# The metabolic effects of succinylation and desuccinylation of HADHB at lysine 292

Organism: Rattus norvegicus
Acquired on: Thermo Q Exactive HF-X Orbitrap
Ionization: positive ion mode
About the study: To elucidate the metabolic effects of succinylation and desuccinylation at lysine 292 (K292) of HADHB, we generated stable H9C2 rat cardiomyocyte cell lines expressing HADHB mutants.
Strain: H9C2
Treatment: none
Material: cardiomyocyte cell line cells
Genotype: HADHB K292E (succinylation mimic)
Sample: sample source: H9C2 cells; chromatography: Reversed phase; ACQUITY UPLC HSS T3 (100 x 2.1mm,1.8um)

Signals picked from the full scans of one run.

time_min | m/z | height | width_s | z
5.62 | 256.264 | 6.5e6 | 10 | 1
5.62 | 233.104 | 1.9e6 | 4 | -
5.62 | 229.133 | 1.3e6 | 4 | -
5.62 | 748.520 | 1.3e6 | 7 | -
5.62 | 704.515 | 1.1e6 | 7 | -
5.62 | 121.028 | 9.3e5 | 48 | -
5.62 | 202.994 | 8.9e5 | 13 | -
5.63 | 334.294 | 5.1e6 | 7 | 1
5.63 | 111.519 | 1.9e6 | 5 | -
5.63 | 94.546 | 1.6e6 | 38 | -
5.63 | 90.583 | 1.1e6 | 9 | -
5.63 | 112.051 | 1.0e6 | 76 | -
5.63 | 207.174 | 9.6e5 | 10 | -
5.63 | 97.040 | 8.4e5 | 12 | -
5.63 | 243.100 | 8.3e5 | 6 | -
5.63 | 88.113 | 7.9e5 | 10 | -
5.64 | 428.336 | 3.0e6 | 7 | -
5.64 | 750.538 | 2.7e6 | 7 | -
5.64 | 217.143 | 2.1e6 | 3 | -
5.64 | 179.143 | 1.8e6 | 11 | -
5.64 | 343.287 | 1.6e6 | 8 | -
5.64 | 90.580 | 1.5e6 | 8 | -
5.64 | 310.113 | 1.3e6 | 35 | -
5.64 | 215.983 | 1.3e6 | 36 | -
5.64 | 151.062 | 1.0e6 | 41 | -
5.64 | 153.041 | 9.8e5 | 23 | -
5.64 | 217.158 | 6.5e5 | 5 | -
5.66 | 384.309 | 7.6e6 | 8 | 1
5.66 | 200.996 | 4.6e6 | 71 | -
5.66 | 684.198 | 1.5e6 | 7 | -
5.66 | 102.038 | 1.0e6 | 16 | -
5.66 | 729.585 | 7.8e5 | 4 | -
5.67 | 590.200 | 3.5e6 | 4 | -
5.67 | 656.771 | 1.8e6 | 8 | -
5.67 | 146.980 | 1.0e6 | 98 | -
5.67 | 143.107 | 8.9e5 | 9 | -
5.67 | 136.112 | 8.5e5 | 5 | -
5.68 | 113.097 | 8.8e5 | 7 | -
5.68 | 205.159 | 7.8e5 | 10 | -
5.68 | 102.533 | 7.5e5 | 12 | -
5.70 | 197.154 | 1.4e6 | 14 | -
5.70 | 102.067 | 6.8e5 | 4 | -
5.70 | 115.095 | 6.7e5 | 5 | -
5.71 | 299.062 | 2.2e6 | 4 | -
5.71 | 322.078 | 2.1e6 | 7 | -
5.71 | 164.042 | 9.8e5 | 10 | -
5.71 | 227.165 | 7.9e5 | 11 | -
5.72 | 450.378 | 8.5e6 | 10 | 1
5.72 | 343.295 | 7.1e6 | 4 | 1
5.72 | 113.017 | 5.8e6 | 75 | -
5.72 | 494.406 | 3.9e6 | 6 | 1
5.72 | 240.232 | 3.4e6 | 5 | -
5.72 | 141.983 | 2.8e6 | 71 | -
5.72 | 115.087 | 2.0e6 | 54 | -
5.72 | 297.133 | 1.4e6 | 9 | -
5.72 | 624.394 | 1.1e6 | 4 | -
5.72 | 181.159 | 9.9e5 | 10 | -
5.72 | 202.181 | 9.7e5 | 7 | -
5.72 | 110.025 | 9.3e5 | 16 | -
5.72 | 274.092 | 6.8e5 | 6 | -
5.73 | 272.258 | 5.2e6 | 11 | -
5.73 | 293.138 | 4.5e6 | 4 | -
5.73 | 328.177 | 1.7e6 | 4 | -
5.73 | 268.998 | 1.4e6 | 53 | -
5.73 | 401.764 | 9.4e5 | 15 | -
5.73 | 75.058 | 7.1e5 | 8 | -
5.75 | 102.536 | 3.3e6 | 192 | -
5.75 | 538.431 | 1.3e6 | 6 | -
5.75 | 172.170 | 1.1e6 | 6 | -
5.75 | 233.117 | 1.0e6 | 11 | -
5.75 | 81.054 | 8.6e5 | 10 | -
5.75 | 503.296 | 8.5e5 | 17 | -
5.75 | 343.788 | 8.4e5 | 12 | -
5.75 | 223.115 | 7.6e5 | 3 | -
5.76 | 966.610 | 1.6e6 | 11 | -
5.76 | 174.601 | 1.2e6 | 7 | -
5.76 | 583.325 | 1.2e6 | 30 | -
5.76 | 966.723 | 1.1e6 | 13 | -
5.76 | 736.574 | 9.9e5 | 7 | -
5.76 | 169.122 | 9.1e5 | 12 | -
5.76 | 317.195 | 8.8e5 | 5 | -
5.76 | 129.091 | 7.3e5 | 13 | -
5.76 | 165.128 | 7.3e5 | 15 | -
5.77 | 165.164 | 3.2e6 | 6 | -
5.77 | 183.174 | 3.0e6 | 5 | -
5.77 | 183.588 | 2.0e6 | 8 | -
5.77 | 266.151 | 2.0e6 | 5 | -
5.77 | 186.222 | 1.7e6 | 13 | -
5.77 | 204.102 | 1.4e6 | 5 | -
5.77 | 151.148 | 1.3e6 | 12 | -
5.77 | 106.065 | 1.2e6 | 24 | -
5.77 | 726.548 | 1.1e6 | 8 | -
5.77 | 97.102 | 1.1e6 | 6 | -
5.77 | 267.158 | 1.0e6 | 14 | -
5.77 | 210.185 | 1.0e6 | 4 | -
5.77 | 759.983 | 9.7e5 | 12 | -
5.77 | 83.086 | 8.1e5 | 12 | -
5.77 | 125.060 | 8.0e5 | 5 | -
5.77 | 98.060 | 7.8e5 | 15 | -
5.77 | 705.519 | 7.7e5 | 8 | -
5.77 | 96.045 | 6.9e5 | 14 | -
5.77 | 204.995 | 6.5e5 | 5 | -
5.78 | 199.133 | 4.3e6 | 5 | -
5.78 | 81.070 | 3.0e6 | 10 | -
5.78 | 273.252 | 2.0e6 | 7 | -
5.78 | 759.836 | 1.5e6 | 5 | -
5.78 | 279.094 | 1.3e6 | 4 | -
5.78 | 163.112 | 1.1e6 | 8 | -
5.78 | 93.070 | 1.1e6 | 11 | -
5.78 | 467.332 | 1.1e6 | 21 | -
5.78 | 184.169 | 9.3e5 | 5 | -
5.78 | 702.561 | 9.1e5 | 7 | -
5.78 | 200.013 | 8.0e5 | 5 | -
5.78 | 240.028 | 6.8e5 | 10 | -
5.78 | 165.983 | 6.5e5 | 3 | -
5.80 | 313.236 | 1.7e6 | 13 | -
5.80 | 123.049 | 1.4e6 | 17 | -
5.80 | 104.031 | 9.8e5 | 15 | -
5.80 | 170.154 | 8.9e5 | 16 | -
5.80 | 255.158 | 8.2e5 | 5 | -
5.81 | 81.521 | 4.3e6 | 11 | -
5.81 | 132.035 | 2.6e6 | 18 | -
5.81 | 735.569 | 2.5e6 | 17 | -
5.81 | 254.248 | 2.2e6 | 12 | -
5.81 | 288.253 | 2.0e6 | 5 | -
5.81 | 164.067 | 1.0e6 | 8 | -
5.81 | 399.766 | 8.6e5 | 12 | -
5.82 | 240.196 | 1.6e6 | 5 | -
5.82 | 378.192 | 1.2e6 | 3 | -
5.82 | 244.227 | 1.0e6 | 4 | -
5.82 | 370.354 | 8.3e5 | 9 | -
5.82 | 777.566 | 7.9e5 | 5 | -
5.82 | 102.067 | 7.0e5 | 6 | -
5.83 | 244.264 | 7.9e6 | 15 | 1
5.83 | 128.143 | 3.8e6 | 332 | -
5.83 | 260.168 | 3.5e6 | 11 | -
5.83 | 295.190 | 1.8e6 | 8 | -
5.83 | 182.032 | 6.7e5 | 8 | -
5.85 | 251.201 | 2.2e6 | 20 | -
5.85 | 347.146 | 2.2e6 | 3 | -
5.85 | 370.223 | 2.0e6 | 4 | -
5.85 | 247.133 | 2.0e6 | 3 | -
5.85 | 95.061 | 1.8e6 | 101 | -
5.85 | 500.276 | 8.6e5 | 7 | -
5.85 | 146.980 | 8.4e5 | 4 | -
5.85 | 203.180 | 7.9e5 | 8 | -
5.85 | 224.091 | 6.3e5 | 5 | -
5.86 | 177.092 | 3.2e6 | 5 | -
5.86 | 610.186 | 1.8e6 | 38 | -
5.86 | 749.532 | 1.0e6 | 14 | -
5.86 | 966.836 | 1.0e6 | 11 | -
5.86 | 205.123 | 9.9e5 | 12 | -
5.86 | 251.000 | 9.0e5 | 9 | -
5.86 | 173.078 | 8.5e5 | 16 | -
5.86 | 612.182 | 7.7e5 | 5 | -
5.86 | 115.095 | 6.7e5 | 5 | -
5.86 | 197.153 | 6.6e5 | 5 | -
5.86 | 249.149 | 6.5e5 | 5 | -
5.87 | 168.138 | 2.9e6 | 6 | -
5.87 | 414.332 | 1.5e6 | 7 | -
5.87 | 83.067 | 1.5e6 | 8 | -
5.87 | 704.525 | 1.1e6 | 8 | -
5.87 | 731.546 | 1.1e6 | 10 | -
5.87 | 219.138 | 1.1e6 | 5 | -
5.87 | 718.531 | 1.0e6 | 10 | -
5.87 | 774.607 | 8.9e5 | 7 | -
5.87 | 80.948 | 8.7e5 | 18 | -
5.87 | 143.107 | 8.4e5 | 8 | -
5.87 | 329.232 | 8.4e5 | 4 | -
5.87 | 274.092 | 8.0e5 | 7 | -
5.88 | 269.211 | 7.6e6 | 11 | 1
5.88 | 254.211 | 7.6e6 | 3 | 1
5.88 | 272.221 | 7.1e6 | 4 | -
5.88 | 347.299 | 6.1e6 | 7 | 1
5.88 | 252.017 | 4.4e6 | 5 | -
5.88 | 226.042 | 2.9e6 | 4 | -
5.88 | 266.069 | 2.3e6 | 4 | -
5.88 | 181.041 | 2.2e6 | 3 | -
5.88 | 186.996 | 1.8e6 | 39 | -
5.88 | 202.970 | 1.6e6 | 61 | -
5.88 | 324.230 | 1.5e6 | 3 | -
5.88 | 527.320 | 1.4e6 | 11 | -
5.88 | 252.034 | 1.2e6 | 3 | -
5.88 | 339.290 | 1.1e6 | 30 | -
5.88 | 199.180 | 9.5e5 | 9 | -
5.88 | 139.076 | 8.6e5 | 7 | -
5.88 | 102.038 | 8.5e5 | 5 | -
5.88 | 207.174 | 8.4e5 | 8 | -
5.88 | 774.538 | 8.0e5 | 9 | -
5.88 | 522.357 | 7.7e5 | 11 | -
5.90 | 265.091 | 8.2e6 | 4 | -
5.90 | 207.032 | 4.1e6 | 3 | -
5.90 | 266.088 | 3.9e6 | 4 | -
5.90 | 717.594 | 2.3e6 | 18 | -
5.90 | 241.074 | 1.8e6 | 4 | -
5.90 | 227.040 | 1.7e6 | 3 | -
5.90 | 732.609 | 1.5e6 | 17 | -
5.90 | 112.896 | 1.4e6 | 17 | -
5.90 | 96.922 | 1.3e6 | 41 | -
5.90 | 721.560 | 1.0e6 | 10 | -
5.90 | 244.190 | 9.6e5 | 17 | -
5.90 | 120.102 | 9.2e5 | 14 | -
5.90 | 311.168 | 7.7e5 | 7 | -
5.90 | 78.176 | 7.7e5 | 13 | -
5.90 | 88.113 | 7.4e5 | 4 | -
5.90 | 115.965 | 6.3e5 | 5 | -
5.91 | 528.309 | 1.8e6 | 17 | -
5.91 | 101.071 | 1.3e6 | 32 | -
5.91 | 763.594 | 8.4e5 | 4 | -
5.92 | 285.089 | 4.3e6 | 4 | -
5.92 | 808.584 | 2.2e6 | 13 | 1
5.92 | 400.764 | 1.5e6 | 12 | -
5.92 | 287.087 | 1.4e6 | 3 | -
5.92 | 496.341 | 1.3e6 | 15 | -
5.92 | 726.537 | 1.3e6 | 7 | -
5.92 | 309.205 | 9.7e5 | 13 | -
5.92 | 522.229 | 9.0e5 | 7 | -
5.92 | 121.023 | 7.5e5 | 10 | -
5.93 | 219.174 | 4.7e6 | 11 | -
5.93 | 272.185 | 4.6e6 | 4 | -
5.93 | 256.264 | 4.6e6 | 14 | -
5.93 | 225.196 | 3.4e6 | 4 | -
5.93 | 195.138 | 3.1e6 | 6 | -
5.93 | 702.551 | 1.2e6 | 8 | -
5.93 | 659.408 | 8.4e5 | 3 | -
5.95 | 97.065 | 5.2e6 | 8 | -
5.95 | 109.065 | 5.0e6 | 4 | -
5.95 | 237.184 | 4.1e6 | 10 | -
5.95 | 274.224 | 3.9e6 | 2 | -
5.95 | 147.113 | 1.3e6 | 24 | -
5.96 | 86.061 | 1.7e6 | 48 | -
5.96 | 201.164 | 1.6e6 | 9 | -
5.97 | 789.612 | 7.3e6 | 4 | -
5.97 | 91.739 | 7.1e6 | 4 | -
5.97 | 245.154 | 7.0e6 | 6 | -
5.97 | 94.322 | 6.1e6 | 5 | -
5.97 | 91.055 | 5.1e6 | 8 | -
5.97 | 247.169 | 5.1e6 | 6 | -
5.97 | 233.154 | 5.0e6 | 6 | -
5.97 | 551.291 | 4.8e6 | 7 | 1
5.97 | 267.163 | 4.8e6 | 7 | -
5.97 | 91.850 | 4.7e6 | 3 | -
5.97 | 206.402 | 4.4e6 | 3 | -
5.97 | 163.141 | 4.2e6 | 5 | -
5.97 | 248.175 | 4.0e6 | 4 | -
5.97 | 91.958 | 3.8e6 | 3 | -
5.97 | 347.147 | 3.6e6 | 4 | -
5.97 | 429.342 | 3.5e6 | 6 | -
5.97 | 355.264 | 3.5e6 | 5 | -
5.97 | 821.611 | 3.3e6 | 5 | -
5.97 | 357.275 | 3.1e6 | 5 | -
5.97 | 205.123 | 3.1e6 | 6 | -
5.97 | 323.267 | 3.0e6 | 6 | -
5.97 | 206.653 | 2.9e6 | 3 | -
5.97 | 93.627 | 2.9e6 | 4 | -
5.97 | 432.796 | 2.9e6 | 3 | -
5.97 | 246.158 | 2.7e6 | 5 | -
5.97 | 199.148 | 2.4e6 | 5 | -
5.97 | 508.263 | 2.2e6 | 6 | -
5.97 | 128.062 | 2.2e6 | 5 | -
5.97 | 90.071 | 2.2e6 | 5 | -
5.97 | 827.738 | 2.1e6 | 5 | -
5.97 | 133.101 | 2.0e6 | 15 | -
5.97 | 84.058 | 1.8e6 | 179 | -
5.97 | 94.577 | 1.7e6 | 4 | -
5.97 | 94.574 | 1.7e6 | 7 | -
5.97 | 207.138 | 1.7e6 | 13 | -
5.97 | 882.561 | 1.7e6 | 4 | -
5.97 | 227.143 | 1.7e6 | 5 | -
5.97 | 161.132 | 1.7e6 | 13 | -
5.97 | 472.358 | 1.5e6 | 6 | -
5.97 | 162.135 | 1.3e6 | 7 | -
5.97 | 81.045 | 1.1e6 | 23 | -
5.98 | 848.616 | 7.5e6 | 4 | 1
5.98 | 177.091 | 6.5e6 | 5 | -
5.98 | 219.187 | 6.1e6 | 4 | -
5.98 | 89.820 | 5.8e6 | 6 | -
5.98 | 205.086 | 5.3e6 | 5 | -
5.98 | 217.189 | 5.2e6 | 5 | -
5.98 | 89.823 | 4.6e6 | 5 | -
5.98 | 145.101 | 4.4e6 | 5 | -
5.98 | 340.272 | 3.9e6 | 5 | -
5.98 | 313.215 | 3.9e6 | 5 | -
5.98 | 94.326 | 3.7e6 | 6 | -
5.98 | 225.149 | 3.5e6 | 4 | -
5.98 | 259.169 | 3.5e6 | 5 | -
5.98 | 261.185 | 3.4e6 | 5 | -
5.98 | 247.133 | 3.2e6 | 5 | -
5.98 | 258.228 | 2.9e6 | 3 | -
5.98 | 432.294 | 2.6e6 | 5 | -
5.98 | 115.054 | 2.6e6 | 5 | -
5.98 | 231.204 | 2.5e6 | 5 | -
5.98 | 373.274 | 2.4e6 | 3 | -
5.98 | 206.414 | 2.4e6 | 4 | -
5.98 | 245.220 | 2.4e6 | 3 | -
5.98 | 243.205 | 2.4e6 | 5 | -
5.98 | 259.236 | 2.3e6 | 5 | -
5.98 | 273.185 | 2.3e6 | 5 | -
5.98 | 486.374 | 2.2e6 | 6 | -
5.98 | 131.086 | 2.2e6 | 5 | -
5.98 | 93.738 | 2.1e6 | 4 | -
5.98 | 107.584 | 2.1e6 | 6 | -
5.98 | 89.569 | 2.0e6 | 5 | -
5.98 | 923.612 | 2.0e6 | 7 | -
5.98 | 458.378 | 1.9e6 | 6 | -
5.98 | 90.074 | 1.8e6 | 6 | -
5.98 | 277.178 | 1.8e6 | 8 | -
5.98 | 89.571 | 1.7e6 | 5 | -
5.98 | 93.741 | 1.5e6 | 4 | -
5.98 | 356.207 | 1.2e6 | 11 | -
6.00 | 511.298 | 8.1e6 | 8 | -
6.00 | 435.301 | 5.3e6 | 7 | 1
6.00 | 232.170 | 2.5e6 | 4 | -
6.00 | 216.182 | 2.3e6 | 6 | -
6.01 | 400.196 | 7.7e6 | 5 | 1
6.01 | 718.583 | 3.2e6 | 12 | -
6.01 | 249.149 | 2.9e6 | 5 | -
6.01 | 405.152 | 2.9e6 | 8 | -
6.01 | 510.267 | 2.6e6 | 7 | -
6.01 | 159.117 | 2.5e6 | 7 | -
6.01 | 141.091 | 2.5e6 | 7 | -
6.01 | 473.353 | 2.4e6 | 7 | -
6.01 | 383.171 | 2.3e6 | 3 | -
6.01 | 224.020 | 2.2e6 | 4 | -
6.01 | 267.666 | 1.9e6 | 6 | -
6.01 | 249.184 | 1.2e6 | 23 | -
6.02 | 275.186 | 3.5e6 | 5 | -
6.02 | 239.212 | 2.7e6 | 4 | -
6.02 | 297.168 | 1.7e6 | 5 | -
6.02 | 115.076 | 1.5e6 | 20 | -
6.02 | 284.221 | 1.5e6 | 5 | -
6.02 | 249.206 | 1.4e6 | 5 | -
6.02 | 143.107 | 1.1e6 | 5 | -
6.02 | 136.112 | 1.1e6 | 35 | -
6.04 | 177.127 | 3.1e6 | 5 | -
6.04 | 112.519 | 2.3e6 | 11 | -
6.04 | 168.139 | 1.8e6 | 3 | -
6.04 | 284.098 | 1.4e6 | 4 | -
6.04 | 272.258 | 1.3e6 | 8 | -
6.04 | 309.205 | 1.1e6 | 8 | -
6.04 | 198.017 | 9.2e5 | 8 | -
6.04 | 99.045 | 8.6e5 | 15 | -
6.04 | 181.159 | 6.7e5 | 9 | -
6.05 | 280.264 | 7.2e6 | 8 | 1
6.05 | 298.273 | 6.7e6 | 9 | -
6.05 | 237.149 | 1.8e6 | 17 | -
6.05 | 130.159 | 1.3e6 | 22 | -
6.05 | 140.068 | 1.2e6 | 28 | -
6.05 | 227.165 | 1.0e6 | 4 | -
6.05 | 114.055 | 7.6e5 | 15 | -
6.06 | 447.200 | 2.5e6 | 8 | -
6.06 | 716.561 | 1.6e6 | 9 | -
6.06 | 149.132 | 1.1e6 | 17 | -
6.06 | 102.128 | 7.4e5 | 10 | -
6.07 | 379.027 | 2.2e6 | 8 | -
6.07 | 83.067 | 1.6e6 | 17 | -
6.07 | 171.138 | 7.1e5 | 8 | -
6.09 | 132.035 | 1.6e6 | 12 | -
6.09 | 121.023 | 7.7e5 | 5 | -
6.09 | 102.067 | 6.5e5 | 5 | -
6.10 | 429.190 | 3.6e6 | 15 | -
6.10 | 258.206 | 2.4e6 | 5 | -
6.10 | 299.305 | 1.6e6 | 10 | -
6.10 | 184.170 | 1.5e6 | 3 | -
6.10 | 265.179 | 1.3e6 | 19 | -
6.10 | 353.232 | 1.1e6 | 6 | -
6.10 | 226.180 | 9.8e5 | 11 | -
6.10 | 155.107 | 9.5e5 | 10 | -
6.10 | 151.097 | 8.7e5 | 15 | -
6.10 | 296.259 | 6.9e5 | 5 | -
6.11 | 286.274 | 2.5e6 | 10 | -
6.11 | 291.252 | 2.0e6 | 27 | -
6.11 | 213.196 | 1.5e6 | 4 | -
6.11 | 196.134 | 1.3e6 | 5 | -
6.11 | 133.530 | 1.0e6 | 8 | -
6.11 | 179.143 | 9.6e5 | 9 | -
6.11 | 166.123 | 7.5e5 | 5 | -
6.12 | 274.092 | 9.1e5 | 6 | -
6.12 | 275.240 | 8.7e5 | 5 | -
6.12 | 271.226 | 6.8e5 | 5 | -
6.14 | 217.122 | 3.3e6 | 4 | -
6.14 | 242.211 | 2.8e6 | 6 | -
6.14 | 268.263 | 2.1e6 | 8 | -
6.14 | 453.369 | 1.5e6 | 4 | -
6.14 | 723.520 | 1.2e6 | 7 | -
6.14 | 112.051 | 1.2e6 | 15 | -
6.15 | 123.117 | 3.9e6 | 7 | -
6.15 | 301.083 | 1.6e6 | 4 | -
6.15 | 192.138 | 1.6e6 | 14 | -
6.15 | 191.106 | 1.3e6 | 3 | -
6.15 | 313.236 | 1.2e6 | 20 | -
6.15 | 146.081 | 9.2e5 | 18 | -
6.15 | 153.040 | 8.3e5 | 10 | -
6.16 | 169.122 | 2.8e6 | 5 | -
6.16 | 267.195 | 2.8e6 | 14 | -
6.16 | 203.180 | 1.1e6 | 11 | -
6.16 | 400.765 | 9.7e5 | 12 | -
6.16 | 240.196 | 8.9e5 | 3 | -
6.16 | 213.148 | 8.7e5 | 4 | -
6.16 | 80.948 | 8.6e5 | 10 | -
